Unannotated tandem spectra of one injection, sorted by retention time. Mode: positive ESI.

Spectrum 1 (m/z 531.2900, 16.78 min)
[513.129   100; 495.118   24; 513.945   19; 403.113   13; 487.152   11; 485.204   10; 469.321   9; 467.225   6; 477.172   5; 512.202   5]

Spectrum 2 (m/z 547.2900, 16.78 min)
[529.177   100; 528.500   31; 511.252   27; 501.135   14; 503.264   11; 485.115   8; 530.188   8; 512.242   6; 510.371   6; 455.180   6; 419.053   5; 519.378   5; 502.107   5; 229.212   5; 483.300   4; 449.094   4]

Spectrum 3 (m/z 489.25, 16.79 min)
[471.119   100; 453.174   31; 443.124   16; 470.220   11; 429.146   8; 425.091   7; 472.206   6; 445.098   6; 361.133   6; 435.333   5; 454.025   4]

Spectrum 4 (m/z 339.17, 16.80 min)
[339.170   100; 324.159   39; 321.055   15; 325.120   9; 309.149   3; 303.111   2; 293.074   2; 323.109   2]

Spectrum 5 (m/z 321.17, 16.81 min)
[303.108   100; 275.088   18; 285.068   16; 261.090   7; 277.177   5; 293.178   5; 304.125   4; 243.256   4; 257.113   4; 229.182   4]

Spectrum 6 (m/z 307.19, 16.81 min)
[289.100   100; 261.060   19; 271.095   13; 247.187   8; 243.118   7; 263.061   6; 218.981   4; 231.081   4]

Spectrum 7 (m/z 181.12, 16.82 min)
[163.012   100; 135.034   98; 144.948   19; 138.974   16; 106.986   15; 94.926   12; 121.017   11; 123.026   8; 152.986   7; 137.053   5; 125.033   4; 165.977   4; 164.023   4; 80.875   4]

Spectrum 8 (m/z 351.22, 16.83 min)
[333.082   100; 315.155   31; 305.047   17; 287.047   8; 291.019   6; 334.003   5]

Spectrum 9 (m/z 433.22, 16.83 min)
[415.054   100; 397.151   25; 387.130   18; 369.051   9; 389.237   8; 305.012   8; 414.208   7; 388.205   7; 416.134   6; 373.166   6; 371.214   6; 378.985   6; 293.175   5; 359.130   5; 306.060   4; 361.273   4; 401.286   4]

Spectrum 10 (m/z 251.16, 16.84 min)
[233.099   100; 193.105   41; 205.077   16; 215.189   9; 191.086   8; 223.086   6; 195.024   5; 209.147   5; 187.109   5; 189.104   4]

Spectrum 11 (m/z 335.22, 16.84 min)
[317.166   100; 299.163   15; 289.208   12; 275.040   7; 271.127   6; 303.177   5]

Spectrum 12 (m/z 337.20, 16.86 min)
[319.106   100; 235.072   93; 305.158   26; 301.079   17; 291.074   15; 207.083   12; 151.062   12; 277.073   8; 249.105   7; 189.023   6; 287.037   5; 273.154   5; 309.178   5; 293.030   4; 209.138   4]

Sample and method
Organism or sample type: Spheciospongia vesparium
Acquired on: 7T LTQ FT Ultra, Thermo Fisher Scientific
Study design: Dissolved organic matter in reef seawater was profiled to test how sponge metabolism changes its composition. Seawater entering (inhalant) and exiting (exhalent) two Caribbean sponge species was compared with off reef seawater.
Sample: treatment: inhalant reef water; method: reverse phase LC, positive ESI, FT-ICR; setting: near-shore hard bottom reef; material: seawater dissolved organic matter extract
Study: MetaboLights MTBLS281 - GNPS Sponge exhalent seawater contains a unique chemical profile of dissolved organic matter
Keywords: Coral reef sea water
Accession: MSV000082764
